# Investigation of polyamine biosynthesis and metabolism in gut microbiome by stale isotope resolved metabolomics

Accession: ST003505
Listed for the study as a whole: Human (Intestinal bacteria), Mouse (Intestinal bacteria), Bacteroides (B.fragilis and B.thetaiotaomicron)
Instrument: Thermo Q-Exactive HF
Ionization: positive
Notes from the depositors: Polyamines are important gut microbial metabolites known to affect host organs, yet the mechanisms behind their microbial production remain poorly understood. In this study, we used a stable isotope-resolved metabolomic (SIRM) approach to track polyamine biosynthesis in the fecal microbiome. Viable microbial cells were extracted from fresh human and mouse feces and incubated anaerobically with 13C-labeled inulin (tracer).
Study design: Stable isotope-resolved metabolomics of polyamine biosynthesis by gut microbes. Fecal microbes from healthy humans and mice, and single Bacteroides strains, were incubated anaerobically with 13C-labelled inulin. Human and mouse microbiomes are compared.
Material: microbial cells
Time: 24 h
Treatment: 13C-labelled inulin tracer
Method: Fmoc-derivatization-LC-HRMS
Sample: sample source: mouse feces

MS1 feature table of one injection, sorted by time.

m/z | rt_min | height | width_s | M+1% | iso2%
101.096 | 20.20 | 1.1e6 | 2 | - | -
79.055 | 20.20 | 1.1e6 | 2 | - | -
115.112 | 20.20 | 7.8e5 | 1 | - | -
116.053 | 20.22 | 1.2e6 | 2 | - | -
115.112 | 20.22 | 7.9e5 | 2 | - | -
81.070 | 20.23 | 1.3e6 | 2 | - | -
223.063 | 20.24 | 5.1e6 | 2 | - | -
104.050 | 20.24 | 4.1e6 | 2 | - | -
297.082 | 20.24 | 2.9e6 | 2 | - | -
149.023 | 20.24 | 2.7e6 | 2 | - | -
158.961 | 20.24 | 2.6e6 | 3 | 3 | -
128.951 | 20.24 | 2.5e6 | 2 | - | -
299.061 | 20.24 | 1.7e6 | 2 | - | -
131.162 | 20.24 | 1.6e6 | 3 | - | -
153.127 | 20.24 | 1.2e6 | 3 | 10 | -
371.101 | 20.24 | 1.2e6 | 2 | 28 | -
135.117 | 20.24 | 1.2e6 | 3 | - | -
121.101 | 20.24 | 8.6e5 | 2 | - | -
279.159 | 20.24 | 8.6e5 | 3 | - | -
158.003 | 20.24 | 7.9e5 | 3 | - | -
130.966 | 20.24 | 7.9e5 | 3 | - | -
114.091 | 20.24 | 7.7e5 | 3 | - | -
171.149 | 20.24 | 6.8e5 | 2 | - | -
136.021 | 20.24 | 6.5e5 | 2 | - | -
137.132 | 20.24 | 6.4e5 | 3 | - | -
224.063 | 20.24 | 6.2e5 | 2 | - | -
99.081 | 20.27 | 5.2e6 | 2 | - | -
89.060 | 20.27 | 3.5e6 | 2 | 5 | -
158.961 | 20.27 | 2.9e6 | 3 | - | -
81.070 | 20.27 | 1.6e6 | 2 | - | -
279.159 | 20.27 | 1.1e6 | 3 | - | -
115.112 | 20.27 | 9.5e5 | 2 | - | -
87.081 | 20.27 | 7.1e5 | 3 | 5 | -
129.127 | 20.27 | 7.1e5 | 2 | 10 | -
83.086 | 20.27 | 6.2e5 | 5 | - | -
299.061 | 20.33 | 1.3e6 | 3 | - | -
281.050 | 20.36 | 1.2e6 | 4 | - | -
97.101 | 20.37 | 8.1e5 | 4 | - | -
130.966 | 20.37 | 7.0e5 | 4 | - | -
149.023 | 20.38 | 5.0e6 | 11 | 8 | -
297.082 | 20.38 | 4.8e6 | 8 | - | -
158.961 | 20.38 | 3.2e6 | 13 | 2 | -
131.162 | 20.38 | 3.1e6 | 10 | 4 | -
299.061 | 20.38 | 3.0e6 | 8 | - | -
128.951 | 20.38 | 3.0e6 | 11 | - | -
135.117 | 20.38 | 2.3e6 | 11 | 11 | -
153.127 | 20.38 | 2.1e6 | 14 | 11 | -
371.100 | 20.38 | 2.0e6 | 8 | 29 | 15
81.070 | 20.38 | 2.0e6 | 7 | - | -
79.055 | 20.38 | 1.8e6 | 4 | - | -
121.101 | 20.38 | 1.8e6 | 11 | 11 | -
101.096 | 20.38 | 1.8e6 | 4 | 7 | -
279.158 | 20.38 | 1.5e6 | 9 | 19 | -
114.091 | 20.38 | 1.3e6 | 14 | - | -
171.149 | 20.38 | 1.2e6 | 10 | - | -
115.112 | 20.38 | 1.2e6 | 13 | - | -
137.132 | 20.38 | 1.2e6 | 11 | 10 | -
136.021 | 20.38 | 1.2e6 | 9 | 7 | -
224.062 | 20.38 | 1.1e6 | 10 | - | -
83.086 | 20.38 | 9.6e5 | 8 | 8 | -
85.065 | 20.38 | 9.4e5 | 12 | 6 | -
129.127 | 20.38 | 9.4e5 | 15 | 10 | -
298.081 | 20.38 | 8.9e5 | 8 | - | -
139.111 | 20.38 | 8.5e5 | 4 | 9 | -
93.070 | 20.38 | 8.1e5 | 6 | - | -
99.512 | 20.38 | 7.7e5 | 2 | - | -
143.143 | 20.38 | 7.7e5 | 14 | - | -
136.061 | 20.38 | 7.4e5 | 4 | 6 | -
205.086 | 20.38 | 7.4e5 | 2 | - | -
102.128 | 20.38 | 7.2e5 | 9 | 4 | -
299.078 | 20.38 | 7.0e5 | 8 | - | -
130.966 | 20.40 | 7.5e5 | 8 | 3 | -
89.060 | 20.42 | 3.7e6 | 6 | - | -
116.053 | 20.42 | 1.6e6 | 10 | - | -
79.055 | 20.42 | 1.4e6 | 5 | - | -
101.096 | 20.42 | 1.3e6 | 5 | - | -
108.053 | 20.42 | 8.3e5 | 4 | 5 | -
85.065 | 20.42 | 6.8e5 | 8 | - | -
101.060 | 20.48 | 4.8e6 | 4 | - | -
93.070 | 20.51 | 7.5e5 | 7 | - | -
299.061 | 20.52 | 2.3e6 | 4 | - | -
136.021 | 20.52 | 9.0e5 | 4 | - | -
158.003 | 20.54 | 2.8e6 | 3 | - | -
131.162 | 20.54 | 1.8e6 | 3 | - | -
140.951 | 20.54 | 7.7e5 | 3 | - | -
116.053 | 20.62 | 1.8e6 | 3 | 3 | -
149.023 | 20.62 | 4.9e6 | 5 | - | -
297.082 | 20.62 | 4.8e6 | 2 | - | -
128.951 | 20.62 | 4.3e6 | 3 | - | -
158.961 | 20.62 | 3.8e6 | 6 | 4 | -
158.003 | 20.62 | 3.7e6 | 5 | - | -
299.061 | 20.62 | 3.1e6 | 2 | - | -
91.039 | 20.62 | 2.3e6 | 2 | - | -
135.117 | 20.62 | 2.2e6 | 5 | - | -
153.127 | 20.62 | 2.1e6 | 5 | - | -
371.100 | 20.62 | 2.1e6 | 2 | 27 | 16
81.070 | 20.62 | 1.9e6 | 2 | 7 | -
101.096 | 20.62 | 1.8e6 | 2 | - | -
121.101 | 20.62 | 1.7e6 | 5 | - | -
279.158 | 20.62 | 1.6e6 | 2 | - | -
140.951 | 20.62 | 1.2e6 | 2 | - | -
114.091 | 20.62 | 1.2e6 | 5 | - | -
115.112 | 20.62 | 1.2e6 | 3 | - | -
136.021 | 20.62 | 1.1e6 | 5 | 7 | -
137.132 | 20.62 | 1.1e6 | 5 | - | -
83.086 | 20.62 | 9.5e5 | 2 | 8 | -
139.111 | 20.62 | 9.0e5 | 5 | - | -
85.065 | 20.62 | 9.0e5 | 2 | - | -
87.081 | 20.62 | 8.9e5 | 2 | 5 | -
130.966 | 20.62 | 8.4e5 | 5 | - | -
97.101 | 20.62 | 8.2e5 | 2 | 7 | -
93.070 | 20.62 | 7.6e5 | 3 | 8 | -
214.089 | 20.62 | 7.4e5 | 2 | - | -
225.060 | 20.62 | 7.4e5 | 3 | - | -
143.143 | 20.62 | 7.1e5 | 4 | - | -
205.086 | 20.62 | 6.8e5 | 2 | - | -
111.117 | 20.62 | 6.2e5 | 4 | - | -
299.078 | 20.62 | 6.0e5 | 2 | - | -
299.061 | 20.67 | 1.9e6 | 2 | - | -
101.060 | 20.67 | 4.0e6 | 4 | - | -
99.081 | 20.67 | 3.9e6 | 4 | - | -
89.060 | 20.67 | 3.0e6 | 2 | - | -
79.055 | 20.67 | 1.0e6 | 4 | - | -
99.081 | 20.73 | 4.1e6 | 2 | - | -
281.050 | 20.73 | 1.6e6 | 5 | - | -
130.966 | 20.73 | 6.7e5 | 2 | - | -
137.132 | 20.74 | 1.1e6 | 2 | 12 | -
93.070 | 20.74 | 8.1e5 | 2 | 7 | -
128.951 | 20.75 | 4.1e6 | 2 | 2 | -
158.961 | 20.75 | 3.9e6 | 2 | 3 | 1
299.061 | 20.75 | 3.7e6 | 1 | - | -
158.003 | 20.75 | 3.3e6 | 2 | 6 | -
91.039 | 20.75 | 2.5e6 | 2 | 4 | 4
135.117 | 20.75 | 2.5e6 | 2 | 11 | -
371.101 | 20.75 | 2.5e6 | 1 | 26 | 16
153.127 | 20.75 | 2.1e6 | 2 | 12 | -
116.053 | 20.75 | 2.0e6 | 2 | 3 | 4
81.070 | 20.75 | 2.0e6 | 2 | 6 | -
121.101 | 20.75 | 1.9e6 | 2 | 9 | -
79.055 | 20.75 | 1.9e6 | 2 | - | -
101.096 | 20.75 | 1.8e6 | 2 | 7 | -
279.159 | 20.75 | 1.7e6 | 1 | 18 | -
114.091 | 20.75 | 1.4e6 | 2 | 7 | -
224.063 | 20.75 | 1.3e6 | 1 | 7 | 5
171.149 | 20.75 | 1.3e6 | 1 | 8 | 3
115.112 | 20.75 | 1.2e6 | 2 | 10 | -
136.021 | 20.75 | 1.1e6 | 2 | 7 | 5
99.513 | 20.75 | 1.1e6 | 1 | - | -
115.964 | 20.75 | 1.1e6 | 2 | - | -
140.951 | 20.75 | 1.0e6 | 2 | - | -
87.081 | 20.75 | 9.9e5 | 2 | 8 | -
298.081 | 20.75 | 9.7e5 | 1 | - | -
83.086 | 20.75 | 9.5e5 | 1 | 7 | -
85.065 | 20.75 | 9.5e5 | 1 | - | -
130.966 | 20.75 | 9.4e5 | 1 | - | -
129.127 | 20.75 | 9.2e5 | 2 | 11 | -
139.112 | 20.75 | 8.6e5 | 2 | 11 | -
97.101 | 20.75 | 7.9e5 | 2 | - | -
214.089 | 20.75 | 7.4e5 | 1 | 13 | -
143.143 | 20.75 | 7.3e5 | 2 | 10 | -
205.086 | 20.75 | 7.1e5 | 1 | 15 | -
299.079 | 20.75 | 6.9e5 | 1 | 13 | -
111.117 | 20.75 | 6.9e5 | 2 | 9 | -
300.060 | 20.75 | 6.6e5 | 1 | - | -
225.043 | 20.75 | 6.3e5 | 1 | - | -
89.060 | 20.75 | 4.7e6 | 1 | 5 | 5
116.972 | 21.40 | 1.1e6 | 6 | - | -
115.112 | 21.43 | 1.6e6 | 4 | - | -
137.132 | 21.43 | 1.3e6 | 6 | - | -
83.086 | 21.43 | 1.3e6 | 9 | - | -
93.070 | 21.43 | 8.4e5 | 8 | - | -
176.013 | 21.43 | 7.1e5 | 5 | - | -
105.053 | 21.43 | 6.9e5 | 9 | - | -
148.977 | 21.43 | 6.8e5 | 6 | - | -
146.961 | 21.43 | 6.3e5 | 6 | - | -
80.050 | 21.43 | 6.3e5 | 12 | - | -
115.964 | 21.44 | 4.5e6 | 2 | 2 | 39
99.513 | 21.44 | 3.6e6 | 2 | - | -
171.149 | 21.44 | 2.2e6 | 15 | - | -
130.966 | 21.44 | 1.9e6 | 6 | - | -
140.951 | 21.44 | 1.5e6 | 15 | - | -
100.510 | 21.44 | 1.4e6 | 2 | - | -
108.518 | 21.44 | 1.1e6 | 2 | - | -
184.985 | 21.44 | 9.9e5 | 5 | - | -
114.956 | 21.44 | 8.8e5 | 14 | - | -
149.045 | 21.44 | 8.8e5 | 2 | - | -
113.964 | 21.44 | 7.7e5 | 2 | - | -
161.969 | 21.44 | 7.2e5 | 6 | - | -
150.026 | 21.44 | 7.1e5 | 15 | 10 | -
102.128 | 21.44 | 6.6e5 | 8 | - | -
176.972 | 21.48 | 8.1e5 | 2 | - | -
91.039 | 21.49 | 2.8e6 | 12 | - | -
81.070 | 21.49 | 2.7e6 | 12 | 7 | -
116.053 | 21.49 | 2.5e6 | 12 | - | -
79.055 | 21.49 | 2.3e6 | 6 | 8 | -
101.096 | 21.49 | 2.1e6 | 5 | - | -
87.081 | 21.49 | 1.2e6 | 12 | - | -
137.132 | 21.49 | 1.2e6 | 6 | - | -
127.112 | 21.49 | 7.3e5 | 12 | - | -
95.086 | 21.49 | 6.7e5 | 12 | - | -
